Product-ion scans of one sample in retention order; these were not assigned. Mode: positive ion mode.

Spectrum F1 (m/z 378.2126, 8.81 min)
MZ | intensity %
97.1118 | 39
99.1310 | 60
113.0948 | 36
115.0551 | 57
157.1693 | 47
248.2035 | 30
318.0334 | 28
343.1478 | 32
360.2786 | 100
361.2789 | 72

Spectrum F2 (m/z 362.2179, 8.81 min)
MZ | intensity %
97.1333 | 12
99.1079 | 17
101.0588 | 10
113.0940 | 10
141.1673 | 5
157.1781 | 9
181.2119 | 4
317.2473 | 5
327.2552 | 5
344.9402 | 100

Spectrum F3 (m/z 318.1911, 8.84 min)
MZ | intensity %
97.0658 | 13
99.0724 | 19
101.0733 | 7
113.0547 | 9
157.0542 | 39
169.1564 | 9
243.1400 | 6
283.1778 | 11
300.3532 | 13
301.1725 | 100

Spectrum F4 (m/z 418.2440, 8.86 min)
MZ | intensity %
275.1654 | 12
331.3386 | 9
359.2300 | 17
361.3063 | 15
363.3461 | 16
373.2756 | 12
383.3052 | 18
400.6925 | 11
401.3348 | 100
402.2919 | 27

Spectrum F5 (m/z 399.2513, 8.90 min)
MZ | intensity %
199.0272 | 15
255.0214 | 2
269.0801 | 2
299.1315 | 100
311.1583 | 2
339.1874 | 2
353.2421 | 2
363.2253 | 1
381.2441 | 8
399.2538 | 13

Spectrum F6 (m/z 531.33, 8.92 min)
MZ | intensity %
341.1560 | 13
401.3179 | 20
443.2582 | 19
455.3891 | 10
471.3358 | 23
473.3355 | 12
495.3961 | 14
496.3263 | 13
513.3320 | 100
514.3133 | 43

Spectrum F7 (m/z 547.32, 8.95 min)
MZ | intensity %
417.1416 | 22
459.3521 | 18
485.4635 | 11
487.3239 | 26
489.3029 | 21
503.3127 | 10
512.2941 | 11
528.5006 | 16
529.3969 | 100
530.3310 | 58

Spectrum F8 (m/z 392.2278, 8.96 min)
MZ | intensity %
99.0314 | 16
113.1168 | 26
149.1431 | 16
157.0878 | 18
195.0991 | 15
280.1664 | 16
332.2798 | 14
357.2088 | 44
374.3445 | 100
375.2091 | 87

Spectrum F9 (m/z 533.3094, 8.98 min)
MZ | intensity %
403.2586 | 24
445.3940 | 30
471.4509 | 12
473.2536 | 34
475.2140 | 31
497.3643 | 14
498.3362 | 13
515.3781 | 100
516.2769 | 40
524.8514 | 65

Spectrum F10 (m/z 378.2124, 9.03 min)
MZ | intensity %
99.0950 | 62
113.1442 | 39
115.0705 | 55
123.1537 | 45
141.1743 | 35
157.0562 | 61
195.1552 | 35
248.2661 | 53
360.3745 | 97
361.2830 | 100

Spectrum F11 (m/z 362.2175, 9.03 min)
MZ | intensity %
97.1249 | 18
99.0533 | 23
101.1148 | 9
113.0651 | 16
115.1203 | 8
123.1406 | 13
157.1323 | 10
327.1725 | 10
344.2654 | 25
345.1859 | 100

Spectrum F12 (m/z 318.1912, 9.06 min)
MZ | intensity %
97.0864 | 12
99.0416 | 19
101.0695 | 8
113.0663 | 8
115.0990 | 10
157.0425 | 40
169.1593 | 13
283.1101 | 12
300.3641 | 18
301.1534 | 100

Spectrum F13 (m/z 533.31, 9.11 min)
MZ | intensity %
343.1722 | 13
403.2183 | 31
445.2847 | 24
473.3345 | 22
475.2285 | 25
487.4878 | 11
498.3453 | 16
515.3376 | 100
516.3090 | 38
524.8282 | 43

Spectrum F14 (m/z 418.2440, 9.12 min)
MZ | intensity %
123.1251 | 9
275.2396 | 12
359.1741 | 15
361.1068 | 13
363.2365 | 20
373.2939 | 10
375.2383 | 9
383.3377 | 15
401.2917 | 100
402.1896 | 32

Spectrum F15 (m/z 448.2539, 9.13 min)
MZ | intensity %
99.0854 | 20
141.1273 | 23
157.0423 | 17
169.0527 | 31
290.1882 | 21
318.1028 | 46
403.3082 | 17
413.2320 | 29
430.4059 | 48
431.2037 | 100

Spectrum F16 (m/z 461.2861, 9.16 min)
MZ | intensity %
99.1030 | 9
141.1561 | 13
155.1741 | 11
289.1588 | 24
303.1767 | 14
401.1221 | 17
403.2907 | 11
425.2158 | 13
443.2088 | 100
444.2261 | 49

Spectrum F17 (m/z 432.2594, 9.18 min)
MZ | intensity %
303.2543 | 9
320.9263 | 14
345.2719 | 11
373.2749 | 22
375.2309 | 11
387.3203 | 16
398.2646 | 11
414.4582 | 10
415.3401 | 100
416.2635 | 82

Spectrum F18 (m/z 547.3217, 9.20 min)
MZ | intensity %
417.2939 | 22
459.2942 | 17
487.3791 | 24
501.3968 | 9
503.4372 | 11
511.3557 | 12
512.3560 | 17
528.6260 | 16
529.4545 | 100
530.4200 | 46

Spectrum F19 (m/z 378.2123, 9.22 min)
MZ | intensity %
97.1170 | 36
99.0290 | 56
101.1113 | 28
113.0841 | 38
115.0797 | 38
157.1248 | 61
248.2461 | 29
343.1222 | 34
360.2234 | 100
361.1478 | 71

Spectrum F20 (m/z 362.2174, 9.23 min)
MZ | intensity %
97.0797 | 13
99.1199 | 20
115.1478 | 7
123.0720 | 13
157.1457 | 14
215.2114 | 6
232.2172 | 11
317.2334 | 8
327.1483 | 15
345.2266 | 100

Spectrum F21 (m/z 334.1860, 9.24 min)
MZ | intensity %
97.0857 | 27
115.1029 | 15
149.0340 | 22
157.1045 | 19
167.1516 | 13
169.1673 | 15
171.1498 | 17
274.3160 | 14
316.2625 | 44
317.1527 | 100

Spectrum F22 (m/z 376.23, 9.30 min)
MZ | intensity %
99.0250 | 32
111.0564 | 8
113.0479 | 11
123.1437 | 8
157.0303 | 44
169.1612 | 7
316.2206 | 10
341.2116 | 30
358.2718 | 22
359.1891 | 100

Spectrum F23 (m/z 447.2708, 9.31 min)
MZ | intensity %
99.0848 | 16
115.1245 | 18
157.2042 | 14
169.0472 | 26
290.2563 | 20
318.2145 | 28
403.2834 | 14
413.2336 | 29
430.4893 | 57
431.2726 | 100

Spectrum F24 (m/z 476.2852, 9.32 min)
MZ | intensity %
347.2878 | 11
363.2741 | 10
403.3838 | 8
417.2072 | 21
419.3443 | 13
431.4519 | 9
441.3647 | 9
442.3042 | 8
459.3774 | 100
460.3057 | 62

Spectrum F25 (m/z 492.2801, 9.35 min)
MZ | intensity %
111.1380 | 9
123.0030 | 9
362.3272 | 20
432.3522 | 19
456.3591 | 9
457.2734 | 23
473.3990 | 11
474.4047 | 48
475.2321 | 40
492.2872 | 100

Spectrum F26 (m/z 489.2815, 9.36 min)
MZ | intensity %
359.3187 | 12
401.1306 | 12
429.1382 | 16
431.3380 | 14
443.5262 | 8
453.3474 | 10
470.4048 | 9
471.3530 | 100
472.2631 | 46
480.8312 | 51

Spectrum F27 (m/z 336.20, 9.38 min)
MZ | intensity %
101.0421 | 10
115.1162 | 9
123.0436 | 9
222.1674 | 12
276.1472 | 12
278.1162 | 12
290.2473 | 11
294.1599 | 10
318.2458 | 100
319.2229 | 35

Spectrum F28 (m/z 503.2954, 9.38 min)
MZ | intensity %
95.0851 | 49
109.1015 | 100
123.0421 | 76
123.0806 | 91
123.1166 | 59
133.0858 | 49
195.0995 | 75
290.7956 | 43
371.2031 | 55
440.9840 | 41

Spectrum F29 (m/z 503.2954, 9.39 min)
MZ | intensity %
371.2372 | 15
373.2574 | 12
415.2870 | 18
443.2630 | 11
445.2731 | 18
459.3416 | 12
467.4250 | 15
485.2945 | 100
486.2553 | 58
494.9085 | 10

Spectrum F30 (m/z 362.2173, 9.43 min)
MZ | intensity %
97.0747 | 13
111.1049 | 8
113.0732 | 13
115.1045 | 9
123.1320 | 15
157.1153 | 17
302.2186 | 11
327.2718 | 10
344.3824 | 31
345.1796 | 100

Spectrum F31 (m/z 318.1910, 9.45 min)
MZ | intensity %
97.1306 | 11
99.0320 | 19
101.0948 | 10
113.0501 | 8
157.0719 | 34
169.0550 | 9
242.9669 | 10
283.1191 | 8
300.2082 | 15
301.1457 | 100

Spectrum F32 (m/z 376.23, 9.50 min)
MZ | intensity %
97.1064 | 14
99.0468 | 45
111.1394 | 9
113.0719 | 11
123.1509 | 11
157.0814 | 54
169.1933 | 10
316.1258 | 13
341.0566 | 49
359.2282 | 100

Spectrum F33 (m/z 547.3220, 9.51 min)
MZ | intensity %
417.3293 | 22
459.3018 | 14
487.2571 | 24
489.2656 | 14
503.3462 | 10
511.4662 | 9
512.3616 | 16
528.5341 | 9
529.3894 | 100
530.3438 | 47

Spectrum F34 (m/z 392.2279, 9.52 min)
MZ | intensity %
99.1271 | 23
113.0389 | 32
149.1419 | 27
157.0672 | 20
262.2790 | 12
279.2577 | 12
280.2563 | 25
357.2757 | 29
374.3342 | 99
375.3171 | 100

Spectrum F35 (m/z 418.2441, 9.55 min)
MZ | intensity %
275.1843 | 11
331.2744 | 10
359.3879 | 12
361.1507 | 13
363.2262 | 21
373.2632 | 11
375.3064 | 7
383.3668 | 14
401.2588 | 100
402.1917 | 27

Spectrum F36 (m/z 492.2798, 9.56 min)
MZ | intensity %
113.0224 | 26
123.0683 | 23
157.1364 | 23
362.1854 | 60
432.3102 | 44
456.4940 | 24
473.4448 | 40
474.3795 | 100
475.2995 | 75
483.8867 | 21

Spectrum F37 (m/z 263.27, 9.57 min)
MZ | intensity %
104.9920 | 3
123.0804 | 4
123.1167 | 2
132.1383 | 100
203.1066 | 3
217.1225 | 3
217.1587 | 3
245.1175 | 4
245.1535 | 9
245.2266 | 4

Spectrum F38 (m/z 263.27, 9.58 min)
MZ | intensity %
123.1654 | 2
132.1381 | 100
146.1020 | 4
151.1671 | 2
203.1884 | 2
205.1697 | 3
217.2036 | 4
227.1113 | 2
235.2676 | 2
245.2000 | 32

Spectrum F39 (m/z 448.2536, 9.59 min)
MZ | intensity %
97.1117 | 16
99.1334 | 15
115.0884 | 14
141.1799 | 16
169.1381 | 20
290.2536 | 16
318.1571 | 33
413.2120 | 32
430.2485 | 59
431.2660 | 100

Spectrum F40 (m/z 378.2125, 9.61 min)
MZ | intensity %
99.0039 | 77
111.1027 | 39
113.0428 | 43
114.9790 | 76
123.1464 | 34
157.0542 | 51
248.2208 | 48
318.0819 | 33
360.3362 | 100
361.2609 | 89

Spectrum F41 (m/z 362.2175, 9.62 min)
MZ | intensity %
101.1090 | 11
113.0735 | 12
115.0639 | 13
123.0903 | 14
157.0886 | 8
232.1436 | 7
327.1976 | 10
343.6575 | 7
344.3792 | 50
345.1821 | 100

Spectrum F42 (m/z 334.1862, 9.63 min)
MZ | intensity %
99.0948 | 22
101.1213 | 51
113.1386 | 24
115.1467 | 21
157.1279 | 24
169.1617 | 37
171.1350 | 39
215.0736 | 23
316.2260 | 57
317.0859 | 100

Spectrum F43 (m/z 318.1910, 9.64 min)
MZ | intensity %
97.0723 | 10
99.0505 | 15
109.1017 | 5
113.1011 | 7
115.1349 | 6
157.0252 | 35
169.1361 | 10
243.1097 | 8
283.1226 | 7
301.0482 | 100

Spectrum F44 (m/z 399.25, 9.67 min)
MZ | intensity %
199.0715 | 15
225.0536 | 1
255.1070 | 2
267.2126 | 1
269.0962 | 1
299.1355 | 100
311.1817 | 2
339.2036 | 2
353.2833 | 2
381.2419 | 8

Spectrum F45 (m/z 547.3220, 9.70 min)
MZ | intensity %
417.2149 | 28
459.4348 | 10
473.2994 | 7
487.2737 | 27
489.3832 | 15
511.4082 | 7
512.3245 | 11
529.2932 | 100
530.3152 | 52
538.4661 | 9

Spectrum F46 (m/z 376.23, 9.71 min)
MZ | intensity %
99.0846 | 50
111.0572 | 11
113.0127 | 11
157.1482 | 58
169.0882 | 10
299.1646 | 11
316.2553 | 16
341.2216 | 45
358.4040 | 43
359.1999 | 100

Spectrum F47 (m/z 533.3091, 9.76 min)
MZ | intensity %
403.1952 | 27
445.3873 | 21
456.3724 | 10
473.3515 | 38
475.1671 | 28
497.5820 | 16
498.3548 | 12
515.2476 | 100
516.2064 | 48
524.8439 | 58

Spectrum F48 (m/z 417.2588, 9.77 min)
MZ | intensity %
111.0391 | 5
123.1402 | 10
157.0903 | 12
341.1935 | 16
355.3123 | 7
358.1789 | 6
373.3399 | 7
383.1918 | 29
400.4175 | 25
401.1790 | 100

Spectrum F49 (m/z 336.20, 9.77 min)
MZ | intensity %
97.0645 | 93
109.0653 | 33
123.0807 | 60
138.0908 | 59
164.1077 | 93
204.1400 | 51
222.1481 | 82
261.1310 | 36
318.2101 | 100
318.2679 | 34

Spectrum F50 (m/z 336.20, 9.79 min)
MZ | intensity %
115.1077 | 11
123.0951 | 10
218.1747 | 8
222.2004 | 10
276.2111 | 15
292.0714 | 8
300.1266 | 7
301.2144 | 14
318.3425 | 100
319.1615 | 34

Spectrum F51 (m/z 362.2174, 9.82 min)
MZ | intensity %
99.0618 | 17
101.1335 | 7
113.1453 | 12
122.9849 | 10
141.1571 | 8
157.0448 | 17
302.2155 | 8
327.2020 | 9
344.2503 | 34
345.2157 | 100

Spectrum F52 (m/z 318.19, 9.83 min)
MZ | intensity %
97.0890 | 13
99.0437 | 18
113.0867 | 10
115.0694 | 8
157.0433 | 32
169.0450 | 10
243.0511 | 9
283.1137 | 11
300.2903 | 12
301.1477 | 100

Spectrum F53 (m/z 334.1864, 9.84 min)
MZ | intensity %
99.1107 | 19
101.1320 | 25
113.1286 | 22
115.1211 | 20
157.1752 | 19
169.1116 | 20
171.1643 | 21
299.1172 | 20
316.2089 | 72
317.2011 | 100

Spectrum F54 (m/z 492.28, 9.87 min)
MZ | intensity %
111.0737 | 17
113.0551 | 17
362.3125 | 44
432.2197 | 43
434.2987 | 15
447.4181 | 15
457.2582 | 27
473.5303 | 39
474.3835 | 100
475.3113 | 92

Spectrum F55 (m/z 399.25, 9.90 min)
MZ | intensity %
199.0611 | 16
225.1306 | 1
255.1266 | 2
267.1033 | 1
269.1804 | 2
299.1544 | 100
311.2636 | 2
339.1712 | 2
353.4261 | 2
381.3388 | 9

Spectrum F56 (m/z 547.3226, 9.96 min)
MZ | intensity %
417.3334 | 22
459.3945 | 14
487.2804 | 23
489.3345 | 13
503.3636 | 10
512.3699 | 15
528.5157 | 13
529.4229 | 100
530.3395 | 49
538.2943 | 11

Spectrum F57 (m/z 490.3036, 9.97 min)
MZ | intensity %
123.0911 | 5
403.3250 | 9
431.1628 | 14
433.3746 | 7
447.2295 | 8
455.3243 | 11
456.2594 | 8
473.3055 | 100
474.2719 | 25
482.7274 | 17

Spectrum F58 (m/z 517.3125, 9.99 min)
MZ | intensity %
255.2120 | 18
327.2703 | 17
385.1181 | 16
387.2751 | 32
429.2728 | 18
443.3092 | 17
457.1981 | 27
459.2645 | 20
499.3832 | 100
500.3123 | 42

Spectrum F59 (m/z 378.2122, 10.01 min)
MZ | intensity %
97.0995 | 37
99.0798 | 54
101.0843 | 31
113.1311 | 38
115.1249 | 34
123.1627 | 35
141.1426 | 39
156.9910 | 50
360.2962 | 88
361.2629 | 100

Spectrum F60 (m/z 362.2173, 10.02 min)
MZ | intensity %
97.0882 | 16
98.9958 | 20
101.0561 | 13
113.0213 | 14
157.1154 | 12
181.2294 | 9
232.0999 | 12
302.2398 | 11
344.2626 | 28
345.1848 | 100

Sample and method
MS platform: LTQ Velos ETD
Run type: blank
Method: LC-MS/MS lipidomics, positive mode
Dataset: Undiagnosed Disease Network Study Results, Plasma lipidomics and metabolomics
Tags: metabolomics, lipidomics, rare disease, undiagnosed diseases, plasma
